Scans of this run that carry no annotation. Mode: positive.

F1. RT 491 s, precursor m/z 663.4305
663.4330=100.0%
117.0969=5.2%
433.2425=2.7%
607.3649=2.7%
175.1388=2.3%
375.1991=2.2%
157.1106=1.9%
317.1644=1.8%
634.4387=1.8%
233.1784=1.7%
389.2529=1.7%
661.4635=1.7%
549.3215=1.3%
103.0441=1.3%

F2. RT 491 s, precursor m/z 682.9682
679.4503=100.0%
175.1401=77.1%
117.0962=69.5%
679.9626=58.0%
389.2505=54.4%
233.1782=52.9%
419.2243=52.6%
656.4474=49.2%
651.4052=47.1%
108.0937=43.5%
103.0440=43.2%
447.2932=40.5%
59.0587=38.7%
186.1315=38.7%

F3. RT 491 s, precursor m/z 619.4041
619.4048=100.0%
583.3958=47.7%
583.9006=24.3%
131.0752=13.4%
584.3967=9.4%
117.0979=6.6%
616.7170=4.9%

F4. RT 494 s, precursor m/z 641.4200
641.4201=100.0%
117.0992=4.9%
612.9237=3.7%
447.2959=3.7%
612.4208=3.5%
613.4248=3.4%
563.3423=3.2%
175.1373=2.7%
621.3798=2.5%
233.1803=2.5%
605.4239=2.0%
313.2062=1.9%
186.1289=1.9%
581.7200=1.8%

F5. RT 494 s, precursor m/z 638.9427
581.2466=100.0%
117.0980=66.7%
612.4196=59.0%
612.9154=47.9%
389.2144=47.4%
637.3016=47.4%
525.1873=44.4%
635.4352=38.8%
389.2505=36.5%
175.1406=35.1%
331.2116=30.9%
563.3412=29.9%
637.4352=28.4%
115.0812=27.1%

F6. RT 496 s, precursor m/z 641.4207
641.4178=100.0%
175.1378=4.4%
447.2591=4.0%
612.4149=3.7%
117.0972=3.2%
612.9211=3.1%
582.2458=2.9%
621.3825=2.9%
389.2135=2.3%
505.2985=2.0%
389.2592=2.0%
255.1609=1.9%
115.0806=1.7%
448.2946=1.6%

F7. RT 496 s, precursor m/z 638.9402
581.2433=100.0%
637.3063=37.6%
393.0916=34.7%
525.1867=29.2%
582.2485=25.9%
635.4302=24.1%
117.0970=22.2%
612.4259=20.6%
337.0265=17.2%
117.0609=14.6%
612.9159=14.2%
389.2526=14.0%
175.1362=13.9%
621.3871=13.9%

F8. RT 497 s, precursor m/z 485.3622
485.3614=100.0%
483.3838=11.6%

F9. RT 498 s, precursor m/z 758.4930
758.4914=100.0%
117.0946=6.9%
175.1371=4.9%
186.1278=4.4%
739.4575=3.0%
157.1293=2.8%
505.3369=2.6%
623.3566=2.6%
333.1564=2.4%
447.2968=2.3%
244.1721=2.3%
233.1783=2.3%
737.5118=2.2%
565.3120=2.0%

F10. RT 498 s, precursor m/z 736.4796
736.4783=100.0%
117.0965=8.5%
175.1393=4.4%
521.2975=3.8%
389.2494=3.7%
447.2951=3.4%
157.1256=3.3%
233.1799=3.3%
637.3774=3.1%
157.1078=2.5%
115.0807=2.4%
99.0889=2.3%
405.2124=2.1%
331.2130=2.1%

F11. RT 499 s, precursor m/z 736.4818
736.4789=100.0%
117.0979=6.9%
233.1792=3.8%
175.1372=3.7%
99.0875=3.4%
447.2979=2.9%
637.3851=2.9%
157.1293=2.7%
463.2551=2.5%
157.1101=2.1%
389.2585=2.0%
695.4181=1.9%
707.9799=1.8%
579.3354=1.8%

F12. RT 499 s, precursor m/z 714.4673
714.4673=100.0%
117.0969=6.1%
175.1398=3.6%
361.1925=3.2%
389.2506=3.2%
593.3505=2.6%
535.3112=2.6%
447.3027=2.4%
709.4346=2.1%
131.0776=2.0%
99.0863=1.8%
313.2061=1.7%
477.2652=1.6%
505.3446=1.5%

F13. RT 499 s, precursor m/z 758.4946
758.4926=100.0%
117.0972=7.9%
175.1370=4.6%
157.1100=4.3%
157.1257=4.3%
739.4374=4.3%
389.2532=3.9%
447.2948=3.4%
233.1778=3.1%
313.2016=3.1%
186.1299=3.0%
505.3397=2.8%
158.0798=2.8%
681.3970=2.2%

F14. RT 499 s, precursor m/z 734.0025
117.0970=100.0%
175.1360=66.3%
233.1798=46.1%
157.1271=42.4%
521.2940=38.8%
115.0819=36.3%
157.1084=34.0%
99.0878=33.2%
389.2571=32.7%
505.3393=31.9%
447.2929=31.6%
579.3374=29.2%
637.3904=26.3%
103.0462=26.0%

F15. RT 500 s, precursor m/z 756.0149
752.5024=100.0%
753.0059=58.2%
117.0982=43.1%
175.1368=41.9%
157.1092=23.1%
389.2551=21.6%
739.4412=19.3%
233.1786=18.8%
186.1302=18.3%
753.5098=18.3%
447.2903=18.1%
103.0463=17.8%
753.1639=16.9%
752.0054=16.1%

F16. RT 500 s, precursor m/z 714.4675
714.4677=100.0%
117.0974=6.3%
175.1379=4.1%
186.1292=2.9%
447.2956=2.8%
709.4328=2.5%
389.2529=2.4%
477.2689=2.4%
361.1869=2.3%
651.3951=2.1%
505.3392=1.9%
419.2330=1.7%
103.0456=1.7%
157.1257=1.7%

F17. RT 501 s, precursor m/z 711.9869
117.0975=100.0%
175.1389=80.3%
233.1776=52.6%
593.3578=47.0%
535.3130=42.5%
99.0885=38.0%
708.4813=33.2%
103.0444=33.0%
651.4022=32.6%
108.0921=31.6%
419.2257=31.3%
389.2528=30.2%
87.0509=28.5%
147.0703=26.0%

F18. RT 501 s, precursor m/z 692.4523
692.4540=100.0%
117.0964=5.6%
549.3273=3.3%
389.2518=2.8%
115.0812=2.7%
103.0455=2.6%
607.3755=2.6%
175.1385=2.2%
665.4160=2.0%
233.1795=1.9%
433.2480=1.9%
186.1290=1.8%
663.4512=1.7%
491.2826=1.6%

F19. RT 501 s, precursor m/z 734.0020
730.4935=100.0%
175.1382=75.5%
117.0974=72.1%
730.9921=51.4%
447.2987=36.6%
233.1798=33.0%
157.1256=29.9%
637.3799=26.9%
347.1738=26.7%
115.0819=25.3%
186.1281=25.0%
389.2480=24.3%
103.0460=21.1%
696.4193=21.1%

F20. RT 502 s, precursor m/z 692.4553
692.4545=100.0%
117.0983=5.2%
175.1386=3.0%
103.0442=3.0%
433.2419=2.6%
491.2832=2.5%
389.2516=2.4%
607.3698=2.3%
313.2039=2.2%
99.0876=2.1%
447.2969=2.0%
665.4120=2.0%
563.3794=1.9%
186.1268=1.7%

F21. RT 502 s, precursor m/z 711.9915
709.4637=100.0%
708.4763=99.4%
175.1382=96.1%
593.3520=87.3%
117.0974=85.5%
708.7993=77.9%
709.1246=71.0%
103.0450=58.9%
99.0860=55.3%
361.1826=47.7%
710.4416=45.6%
651.3987=40.5%
535.3077=38.1%
205.1132=37.5%

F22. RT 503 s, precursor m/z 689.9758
175.1387=100.0%
117.0984=90.7%
103.0454=65.0%
233.1799=53.2%
389.2514=46.2%
663.4476=44.9%
157.1279=39.3%
549.3259=37.0%
375.2008=35.4%
433.2448=33.0%
317.1589=32.4%
157.1075=30.8%
331.2119=29.8%
186.1312=28.7%

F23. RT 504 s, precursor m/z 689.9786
117.0973=100.0%
175.1378=69.9%
686.4565=47.8%
375.2067=38.2%
233.1789=37.8%
186.1332=36.5%
447.2922=30.3%
607.3633=29.1%
115.0812=26.1%
663.4532=26.1%
161.0861=25.6%
87.0506=25.0%
389.2513=24.8%
99.0890=23.9%

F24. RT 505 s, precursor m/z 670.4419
670.4399=100.0%
175.1394=5.4%
117.0969=5.2%
641.9334=3.8%
447.2663=2.6%
447.2921=2.6%
610.4051=2.5%
610.0753=2.3%
233.1764=2.2%
621.3784=2.2%
389.2176=1.8%
157.1077=1.8%
667.4974=1.7%
255.1569=1.6%

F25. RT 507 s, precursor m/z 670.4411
670.4406=100.0%
117.0961=5.3%
641.9361=3.8%
175.1388=3.2%
115.0806=2.7%
563.3474=2.4%
505.2987=2.4%
389.2537=2.4%
641.4355=2.3%
331.2111=2.2%
233.1770=2.1%
447.2587=2.0%
371.2472=2.0%
447.2934=1.9%

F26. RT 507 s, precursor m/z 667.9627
665.0985=100.0%
664.7581=71.9%
117.0968=54.2%
665.4324=52.4%
641.4384=38.8%
665.7711=37.5%
175.1375=32.8%
505.2961=27.6%
664.4561=27.6%
641.9371=26.1%
447.2654=25.1%
389.2218=24.4%
447.2934=22.1%
563.3423=21.1%

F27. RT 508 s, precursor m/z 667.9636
665.0991=100.0%
664.7638=84.6%
665.4374=62.8%
641.4377=53.5%
117.0977=47.1%
447.2549=38.2%
233.1827=34.7%
664.4510=28.4%
641.9353=24.5%
563.3524=21.5%
389.2195=20.5%
505.2975=20.3%
664.9622=20.2%
665.7795=20.2%

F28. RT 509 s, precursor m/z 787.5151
787.5142=100.0%
175.1382=9.1%
117.0976=8.4%
157.1282=4.4%
215.1509=3.5%
681.4066=3.5%
739.4434=3.3%
103.0458=3.3%
87.0522=2.9%
233.1815=2.8%
389.2562=2.8%
157.1111=2.7%
565.3203=2.4%
333.1568=2.4%

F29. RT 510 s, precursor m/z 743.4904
743.4885=100.0%
117.0978=9.1%
175.1381=6.4%
447.2904=4.6%
535.3093=4.1%
389.2512=4.1%
186.1298=3.4%
505.3390=3.3%
157.1091=3.3%
157.1274=3.2%
651.3922=3.0%
331.2142=2.8%
233.1793=2.8%
593.3447=2.3%

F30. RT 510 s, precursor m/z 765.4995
765.5016=100.0%
117.0972=10.0%
175.1360=5.7%
447.2931=4.5%
753.4670=4.4%
233.1776=3.6%
99.0871=3.5%
563.3798=3.5%
695.4178=3.3%
405.2119=3.1%
505.3387=3.0%
637.3831=3.0%
157.1281=2.7%
186.1294=2.6%

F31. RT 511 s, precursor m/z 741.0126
175.1386=100.0%
117.0970=93.5%
233.1796=67.6%
389.2536=58.0%
103.0452=51.4%
737.4887=43.4%
157.1271=41.0%
651.3956=39.2%
108.0918=35.9%
186.1311=35.7%
87.0515=32.8%
593.3586=30.1%
505.3372=27.4%
447.3003=26.0%

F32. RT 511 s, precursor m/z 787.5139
787.5154=100.0%
175.1394=9.4%
117.0990=8.0%
233.1789=5.3%
157.1224=5.2%
389.2550=4.3%
447.2942=4.1%
623.3580=4.0%
186.1268=3.3%
505.3383=3.2%
99.0886=3.1%
681.4030=3.1%
87.0509=3.1%
507.2746=3.1%

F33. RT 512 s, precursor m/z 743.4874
743.4889=100.0%
117.0979=6.2%
175.1392=6.1%
233.1773=3.2%
651.3907=3.1%
447.2959=3.1%
477.2666=3.1%
535.3080=2.8%
389.2548=2.8%
331.2180=2.7%
505.3377=2.6%
709.4415=2.5%
157.1281=2.2%
313.2029=2.2%

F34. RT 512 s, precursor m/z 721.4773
721.4754=100.0%
117.0960=5.7%
175.1384=4.8%
433.2491=4.6%
389.2554=4.5%
447.2988=3.6%
607.3715=3.3%
491.2896=3.0%
157.1089=2.9%
233.1813=2.9%
331.2166=2.5%
665.4053=2.4%
115.0811=2.4%
505.3358=2.1%

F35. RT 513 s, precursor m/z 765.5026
765.5035=100.0%
117.0962=11.0%
175.1393=10.6%
505.3450=5.6%
447.2947=5.5%
186.1295=5.1%
637.3758=4.7%
115.0807=4.2%
695.4184=3.9%
753.4623=3.7%
103.0455=3.5%
99.0863=3.3%
108.0930=3.2%
233.1758=2.8%

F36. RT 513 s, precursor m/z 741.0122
117.0975=100.0%
175.1376=55.3%
737.4984=49.6%
157.1079=44.4%
389.2566=39.3%
157.1274=36.2%
447.2912=32.3%
186.1291=31.9%
709.4334=31.9%
313.2069=30.1%
419.2360=29.7%
505.3369=29.5%
87.0513=29.4%
593.3537=29.1%

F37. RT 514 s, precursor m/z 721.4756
721.4758=100.0%
117.0974=4.9%
175.1373=4.0%
433.2438=3.8%
665.4130=3.0%
491.2857=2.9%
389.2528=2.8%
157.1081=2.6%
447.2919=2.6%
313.2028=2.4%
103.0472=2.4%
607.3652=2.2%
161.0869=2.1%
186.1280=2.1%

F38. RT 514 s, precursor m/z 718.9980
117.0972=100.0%
175.1368=69.6%
233.1821=51.8%
715.4828=50.3%
99.0875=45.2%
331.2113=44.8%
103.0470=44.3%
157.1285=43.4%
505.3372=43.4%
133.0928=41.5%
665.4143=40.4%
389.2522=39.7%
313.2000=38.7%
549.3298=38.7%

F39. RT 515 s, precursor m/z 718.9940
715.4764=100.0%
175.1376=83.5%
117.0968=78.6%
233.1767=77.3%
115.0818=63.5%
389.2566=61.3%
505.3348=60.8%
103.0441=57.6%
607.3760=54.4%
447.2947=51.2%
665.4202=49.3%
549.3231=46.3%
491.2855=43.8%
313.2047=42.1%

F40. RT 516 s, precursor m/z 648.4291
648.4266=100.0%
612.4149=28.3%
117.0965=17.0%
613.4224=14.9%
612.9169=13.0%
233.1801=11.7%
447.2861=10.9%
621.4094=10.8%
645.4115=10.3%
645.0811=9.1%
175.1375=8.7%
389.2531=8.7%
505.3427=8.2%
313.2003=7.8%

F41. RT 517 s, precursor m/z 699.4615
699.4602=100.0%
117.0970=7.2%
389.2527=4.0%
505.3055=3.7%
175.1366=3.6%
157.1090=3.5%
117.0603=3.1%
679.4314=3.0%
157.1303=2.9%
447.2942=2.8%
670.4579=2.7%
696.4646=2.7%
233.1811=2.6%
563.3431=2.5%

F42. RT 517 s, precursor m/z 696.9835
117.0973=100.0%
175.1371=84.5%
233.1787=76.1%
447.2859=62.0%
389.2508=60.6%
621.3809=57.1%
693.4639=56.5%
563.3423=51.6%
115.0823=47.0%
157.1248=46.7%
87.0501=45.9%
679.4363=44.8%
447.2588=42.7%
177.1185=38.0%

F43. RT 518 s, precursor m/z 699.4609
699.4614=100.0%
389.2513=4.7%
175.1380=4.5%
117.0970=4.3%
447.2603=4.0%
621.3832=3.5%
389.2205=3.2%
505.2986=3.0%
696.2253=2.9%
447.2950=2.9%
157.1069=2.4%
505.3430=2.1%
117.0604=2.1%
99.0858=2.1%

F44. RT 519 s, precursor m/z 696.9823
175.1389=100.0%
117.0960=97.5%
693.4735=58.5%
233.1788=57.1%
621.3829=50.1%
670.9660=45.2%
505.3012=41.7%
447.2578=40.6%
157.1288=39.8%
157.1113=38.6%
563.3438=38.6%
447.2931=37.4%
99.0883=36.3%
679.4261=36.3%

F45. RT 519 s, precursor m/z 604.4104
117.0983=100.0%
601.0536=76.0%
447.2950=66.5%
313.2039=51.4%
175.1417=50.3%
505.3285=49.6%
437.2371=48.2%
563.3736=46.1%
157.1086=44.7%
601.3943=39.8%
601.7324=39.8%
604.4035=39.1%
553.3130=38.7%
371.2480=36.6%

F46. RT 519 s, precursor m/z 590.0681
505.3419=100.0%
389.2545=98.0%
313.1997=94.1%
117.0975=90.1%
175.1392=83.8%
447.2956=83.4%
567.3437=72.3%
331.2171=68.8%
429.2882=53.8%
133.0914=52.6%
563.3762=52.2%
451.2496=51.0%
157.1301=48.6%
382.2297=43.1%

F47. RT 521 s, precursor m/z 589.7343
389.2527=100.0%
505.3366=75.7%
447.2926=66.5%
440.2708=56.2%
117.0960=41.9%
563.3746=41.6%
451.2615=37.4%
175.1369=36.6%
393.2150=34.6%
469.2981=34.4%
509.2954=34.1%
506.3341=29.6%
87.0517=23.5%
556.3617=23.5%

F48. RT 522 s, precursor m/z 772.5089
772.5070=100.0%
175.1375=6.7%
117.0979=6.6%
186.1303=5.2%
709.4370=3.7%
157.1084=3.4%
99.0850=3.0%
233.1793=3.0%
389.2534=3.0%
115.0816=2.8%
505.3377=2.7%
593.3502=2.7%
331.2133=2.6%
419.2300=2.6%

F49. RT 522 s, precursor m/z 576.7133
576.7092=100.0%
389.2552=12.0%
447.2862=11.2%
117.0983=10.8%
313.2059=7.2%
331.2074=6.8%
175.1372=6.7%
448.2981=6.0%
418.2693=5.3%
563.3604=5.2%
233.1827=5.2%
87.0528=5.1%
349.1888=4.4%
505.3274=4.4%

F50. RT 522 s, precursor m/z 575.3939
389.2513=100.0%
447.2884=67.6%
563.3657=56.0%
505.3283=50.7%
117.0961=48.5%
313.2027=38.2%
573.4449=31.9%
534.3401=30.7%
255.1636=30.5%
465.2739=29.6%
573.3637=28.5%
360.7162=27.7%
233.1792=26.0%
363.1659=24.4%

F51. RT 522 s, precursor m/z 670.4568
670.4547=100.0%
117.0974=8.9%
505.3381=7.7%
389.2509=6.9%
447.2953=6.8%
610.4079=5.7%
331.2117=5.1%
621.4172=5.1%
133.0884=4.7%
175.1378=4.4%
233.1815=3.9%
313.2025=3.9%
563.3723=3.8%
610.0695=3.7%

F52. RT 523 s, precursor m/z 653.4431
117.0980=100.0%
447.2937=47.5%
233.1814=36.9%
650.0718=33.8%
89.0652=29.2%
595.7368=28.9%
99.0877=28.0%
157.1273=27.1%
595.4038=26.7%
389.2581=26.5%
137.1121=26.0%
175.1403=25.4%
596.0732=24.9%
391.2395=24.5%

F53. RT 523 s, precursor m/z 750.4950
750.4961=100.0%
747.4846=9.9%
747.8154=9.8%
748.1522=8.0%
117.0976=7.6%
175.1371=6.3%
103.0450=4.0%
748.4878=3.9%
447.2971=3.9%
723.4515=3.6%
549.3241=2.9%
157.1266=2.6%
491.2840=2.5%
233.1789=2.4%

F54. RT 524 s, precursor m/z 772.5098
772.5095=100.0%
175.1380=8.0%
186.1282=7.7%
505.3399=6.8%
389.2522=6.3%
157.1110=6.0%
157.1246=5.8%
117.0982=5.6%
563.3815=5.1%
447.2931=5.0%
709.4338=4.3%
103.0454=3.9%
99.0863=3.8%
313.2007=3.8%

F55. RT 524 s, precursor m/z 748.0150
175.1377=100.0%
745.1823=75.7%
117.0962=72.7%
745.5206=66.2%
389.2518=46.9%
744.8514=43.7%
103.0456=41.3%
375.2005=40.3%
157.1257=39.1%
233.1776=37.8%
745.8488=36.4%
505.3367=33.3%
447.2957=31.5%
99.0870=30.0%

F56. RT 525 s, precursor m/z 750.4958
750.4943=100.0%
747.4871=10.9%
747.8208=8.9%
117.0967=8.7%
748.1595=7.2%
175.1376=5.2%
447.3006=5.1%
389.2519=4.3%
233.1772=3.9%
99.0870=3.8%
491.2856=3.6%
433.2411=3.5%
665.4186=3.3%
607.3724=3.3%

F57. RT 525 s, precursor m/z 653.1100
175.1388=100.0%
389.2491=79.2%
117.0984=65.1%
563.3823=58.5%
505.3373=56.5%
133.0924=55.6%
447.2962=51.3%
233.1825=45.8%
477.2967=45.5%
177.1159=42.4%
564.3476=41.8%
642.3788=41.5%
595.3994=41.2%
641.3674=38.0%

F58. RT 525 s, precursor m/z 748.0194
745.1825=100.0%
744.8479=85.5%
117.0974=76.5%
745.5179=67.8%
745.8478=47.3%
744.4927=36.8%
175.1375=35.2%
549.3303=34.0%
157.1253=33.4%
99.0875=31.3%
563.3747=29.9%
447.2971=29.8%
103.0450=27.6%
233.1797=27.5%

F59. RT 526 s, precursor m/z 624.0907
622.0284=100.0%
133.0912=74.9%
117.0973=71.8%
389.2554=58.0%
447.2978=54.1%
620.7431=53.1%
621.4135=49.2%
99.0869=36.8%
505.3385=33.5%
622.4234=32.7%
157.1279=32.1%
87.0521=30.9%
89.0661=30.0%
621.0715=29.8%

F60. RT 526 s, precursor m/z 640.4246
640.4182=100.0%
117.0973=16.4%
505.3361=9.9%
637.6849=9.6%
447.2995=9.5%
313.2003=8.9%
637.9304=8.2%
637.4301=7.7%
389.2514=7.6%
133.0908=6.9%
175.1419=6.1%
638.0574=5.7%
331.2117=5.1%
638.3966=4.7%

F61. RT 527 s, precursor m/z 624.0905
622.0252=100.0%
117.0963=43.8%
447.2924=42.6%
175.1384=42.0%
389.2556=36.2%
133.0911=35.5%
621.4017=27.9%
99.0877=25.3%
505.3405=23.2%
177.1174=21.7%
620.7294=20.2%
563.3815=20.0%
371.2388=19.6%
433.2573=19.5%

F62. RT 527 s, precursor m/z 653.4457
447.2931=100.0%
175.1364=95.6%
650.4185=92.8%
117.0981=92.4%
650.0840=72.7%
133.0910=69.1%
641.3664=63.5%
505.3324=59.4%
649.7463=59.0%
389.2482=58.3%
477.2899=57.8%
371.2426=51.0%
87.0499=47.8%
563.3693=46.2%

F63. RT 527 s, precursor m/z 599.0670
596.3906=100.0%
596.0568=96.2%
596.7281=59.0%
117.0981=30.5%
597.0582=26.0%
597.3918=22.5%
175.1377=20.9%
447.2992=19.3%
389.2490=16.0%
596.8798=15.8%
233.1812=15.3%
133.0926=11.7%
331.2127=11.2%
363.1598=10.8%

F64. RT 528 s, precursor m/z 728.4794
728.4804=100.0%
117.0976=8.6%
175.1382=6.2%
447.2919=4.8%
157.1268=4.5%
447.2573=4.2%
331.2080=3.8%
505.3361=3.7%
133.0907=3.6%
389.2487=3.6%
505.3054=3.6%
157.1098=3.3%
115.0832=3.2%
186.1290=3.1%

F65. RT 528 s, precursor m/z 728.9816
728.9824=100.0%
117.0972=10.4%
447.2920=7.6%
447.2567=5.8%
505.3041=5.4%
157.1263=5.3%
621.3859=5.0%
389.2201=4.9%
115.0813=4.6%
703.7932=4.0%
563.3392=3.9%
175.1398=3.8%
117.0617=3.6%
313.1954=3.0%

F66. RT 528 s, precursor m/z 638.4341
635.4136=100.0%
117.0979=71.1%
175.1407=49.9%
635.0751=46.9%
447.2885=46.7%
133.0923=42.1%
233.1767=40.9%
505.3377=40.0%
389.2482=37.3%
539.3139=35.9%
144.0806=29.8%
621.4235=29.6%
157.1253=27.5%
313.1991=26.4%

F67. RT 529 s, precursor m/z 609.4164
117.0972=100.0%
505.3391=99.8%
389.2563=75.0%
393.2112=74.4%
447.2890=72.3%
606.3892=53.6%
133.0923=51.7%
175.1392=45.1%
157.1264=40.9%
233.1815=40.4%
371.2456=39.6%
157.1072=39.3%
87.0502=38.8%
177.1171=38.3%

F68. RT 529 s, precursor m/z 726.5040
117.0972=100.0%
175.1388=83.1%
389.2517=73.4%
447.2923=63.6%
233.1775=57.3%
679.4339=55.8%
157.1260=49.7%
447.2614=46.0%
505.3365=45.6%
157.1099=42.2%
389.2186=42.2%
331.2090=40.0%
563.3453=37.9%
621.3917=37.7%

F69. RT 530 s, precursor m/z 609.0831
447.2929=100.0%
117.0985=86.5%
505.3347=80.8%
389.2518=78.1%
393.2121=63.2%
175.1390=57.2%
563.3784=53.4%
133.0931=52.1%
509.2941=51.5%
448.3040=51.2%
331.2122=47.8%
567.3341=45.9%
606.0696=43.8%
115.0833=42.3%

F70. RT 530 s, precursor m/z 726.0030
117.0969=100.0%
175.1388=59.9%
186.1284=50.3%
157.1295=45.9%
447.2958=42.4%
233.1786=38.9%
563.3579=37.9%
505.3327=37.5%
722.4919=34.5%
115.0825=34.0%
157.1109=33.1%
621.3903=32.6%
447.2576=32.4%
389.2169=28.3%

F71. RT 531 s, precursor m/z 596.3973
596.3941=100.0%
117.0970=16.4%
505.3335=13.9%
447.2937=13.3%
389.2516=12.3%
563.3712=10.7%
349.1882=8.2%
175.1401=8.2%
331.2051=7.4%
448.2986=6.4%
115.0799=6.2%
313.2040=5.9%
418.2559=5.8%
594.0422=5.6%

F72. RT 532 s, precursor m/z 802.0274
802.0297=100.0%
175.1374=7.6%
117.0968=6.5%
233.1759=4.6%
651.3918=4.6%
447.2922=4.4%
593.3503=4.4%
505.3389=4.1%
157.1107=4.0%
563.3790=3.8%
767.4785=3.7%
186.1272=3.5%
709.4469=3.2%
621.4182=3.1%

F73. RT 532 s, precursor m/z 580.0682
299.1379=100.0%
389.2539=66.1%
117.0981=61.4%
447.2931=54.8%
313.1988=52.6%
505.3374=49.0%
563.3770=34.9%
576.7179=27.7%
331.2102=25.9%
396.2468=24.7%
541.8469=24.1%
157.1282=23.7%
512.3278=23.1%
559.8702=21.5%

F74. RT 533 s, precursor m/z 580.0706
389.2524=100.0%
299.1438=85.0%
117.0982=71.2%
447.2961=68.3%
175.1404=47.6%
87.0516=42.2%
505.3344=41.1%
133.0926=40.5%
421.2464=38.4%
448.3022=36.6%
305.1618=31.0%
564.3932=30.6%
233.1803=28.5%
422.8271=27.4%

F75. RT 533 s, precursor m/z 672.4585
670.4579=100.0%
669.4474=28.6%
117.0976=10.6%
669.9540=10.5%
133.0912=7.9%
87.0511=6.9%
175.1382=6.6%
99.0882=6.5%
669.7775=6.0%
615.0801=5.9%
669.1062=5.7%
233.1816=4.5%
89.0675=4.4%

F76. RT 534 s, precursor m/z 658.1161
175.1377=100.0%
117.0979=86.0%
133.0921=60.3%
655.0922=56.9%
157.1297=55.8%
177.1182=51.1%
447.2929=49.5%
389.2495=48.3%
654.7582=43.3%
144.0833=42.7%
99.0876=30.2%
361.2189=28.9%
405.2475=28.7%
653.4153=28.3%

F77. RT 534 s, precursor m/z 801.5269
801.5308=100.0%
117.0970=10.1%
175.1378=8.5%
99.0873=4.6%
505.3374=4.3%
447.2955=3.5%
233.1801=3.4%
389.2554=3.4%
767.4786=3.2%
709.4509=3.2%
157.1277=2.6%
157.1105=2.5%
563.3859=2.4%
361.1850=2.3%

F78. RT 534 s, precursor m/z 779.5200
779.5188=100.0%
117.0970=8.2%
175.1395=6.2%
433.2453=4.8%
389.2539=4.8%
447.2901=4.3%
607.3671=4.2%
186.1295=4.1%
157.1278=4.0%
233.1770=3.9%
157.1093=3.7%
549.3260=3.6%
723.4656=3.5%
563.3790=3.2%

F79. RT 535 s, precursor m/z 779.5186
779.5189=100.0%
117.0967=8.1%
175.1370=7.2%
233.1805=5.3%
389.2518=5.1%
505.3377=4.7%
447.2923=4.5%
563.3753=4.0%
723.4539=3.7%
607.3672=3.6%
186.1293=3.1%
491.2800=3.0%
157.1286=2.8%
621.4197=2.8%

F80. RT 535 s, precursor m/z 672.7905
670.4573=100.0%
670.9601=77.1%
669.4487=27.2%
117.0969=25.5%
669.9489=19.7%
175.1378=17.9%
389.2546=14.4%
505.3341=11.3%
621.4147=10.6%
233.1791=10.1%
641.3781=9.9%
157.1279=9.0%
331.2112=8.7%
525.2936=8.6%

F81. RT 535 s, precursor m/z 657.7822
117.0975=100.0%
175.1393=85.5%
133.0936=67.1%
389.2495=51.6%
505.3343=50.3%
654.7659=49.9%
655.4338=49.7%
655.0984=47.2%
99.0882=46.2%
563.3768=44.5%
157.1267=44.1%
115.0825=43.5%
447.2884=42.0%
655.7553=35.6%

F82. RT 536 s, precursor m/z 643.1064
117.0969=100.0%
133.0926=73.8%
640.4218=63.0%
175.1369=48.6%
505.3331=43.7%
637.4260=39.6%
115.0831=38.4%
447.2920=38.4%
371.2426=34.2%
157.1266=33.5%
640.0974=32.9%
563.3721=32.3%
177.1173=31.7%
640.7597=29.9%

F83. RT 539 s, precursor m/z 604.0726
600.7307=100.0%
601.0676=98.8%
601.3968=84.1%
117.0965=64.2%
447.2971=43.4%
133.0900=32.3%
601.7244=31.0%
103.0443=27.9%
377.1818=26.3%
175.1396=26.1%
87.0519=26.0%
319.1389=25.6%
505.3355=24.0%
389.2509=23.4%

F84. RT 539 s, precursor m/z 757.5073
757.5022=100.0%
175.1383=13.2%
117.0966=13.1%
447.2935=10.7%
505.3337=10.5%
389.2553=8.6%
737.4993=7.7%
233.1767=6.9%
621.4195=6.9%
467.3101=5.4%
157.1099=5.2%
563.3850=5.2%
447.2631=5.1%
157.1275=4.9%

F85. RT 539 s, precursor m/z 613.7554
611.3919=100.0%
611.8896=62.7%
611.0685=18.5%
610.7330=17.8%
447.2932=13.5%
117.0968=12.5%
233.1766=11.1%
175.1377=10.3%
389.2495=9.5%
610.3968=8.8%
611.7405=7.9%
331.2145=7.1%
115.0801=6.9%
588.3901=6.8%

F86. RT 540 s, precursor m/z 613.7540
611.3912=100.0%
611.8942=63.4%
610.7358=42.7%
117.0967=36.4%
175.1399=32.1%
133.0921=28.3%
389.2453=21.4%
611.0683=17.1%
505.3393=16.1%
447.2873=15.3%
87.0505=14.3%
611.7386=12.2%
476.3031=11.5%
563.3774=11.0%

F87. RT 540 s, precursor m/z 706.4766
706.4670=100.0%
117.0976=63.7%
133.0922=52.6%
157.1283=42.0%
177.1161=35.1%
175.1366=32.0%
115.0818=27.2%
703.4589=26.0%
703.7917=25.9%
233.1791=23.4%
99.0872=22.9%
505.3310=22.9%
144.0831=21.4%
87.0509=21.1%

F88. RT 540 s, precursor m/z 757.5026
757.5027=100.0%
117.0963=12.1%
447.2944=10.5%
175.1380=9.4%
505.3341=7.7%
389.2536=7.5%
621.4227=7.1%
233.1772=7.0%
679.4580=6.4%
186.1282=5.9%
115.0799=5.4%
563.3453=5.4%
563.3747=5.2%
737.4899=4.9%

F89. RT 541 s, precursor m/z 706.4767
117.0981=100.0%
175.1385=79.7%
133.0918=68.9%
177.1172=56.6%
115.0805=50.7%
89.0652=42.1%
703.4584=40.3%
87.0511=38.8%
670.9628=36.0%
447.2949=35.4%
157.1302=34.5%
99.0862=30.4%
704.1220=29.4%
233.1781=27.8%

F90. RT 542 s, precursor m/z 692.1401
117.0978=100.0%
175.1378=88.8%
233.1804=51.2%
447.2949=51.1%
177.1166=46.3%
389.2513=45.0%
133.0928=44.7%
689.1146=41.4%
115.0817=40.2%
505.3307=38.8%
157.1279=37.3%
99.0865=33.2%
621.4208=31.8%
688.7812=31.5%

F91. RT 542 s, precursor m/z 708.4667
708.4667=100.0%
706.4643=23.8%
133.0915=12.9%
117.0979=10.9%
389.2450=9.1%
175.1369=8.2%
447.2944=7.7%
177.1163=7.6%
705.4587=7.1%
99.0886=6.3%
166.0964=6.2%
419.2628=5.7%
89.0659=5.5%
649.1056=5.5%

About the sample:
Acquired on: impact
Preparation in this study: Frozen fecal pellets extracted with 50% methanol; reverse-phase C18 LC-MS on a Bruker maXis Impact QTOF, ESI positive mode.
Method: LC-MS C18 positive ESI, maXis Impact
Run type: pooled QC
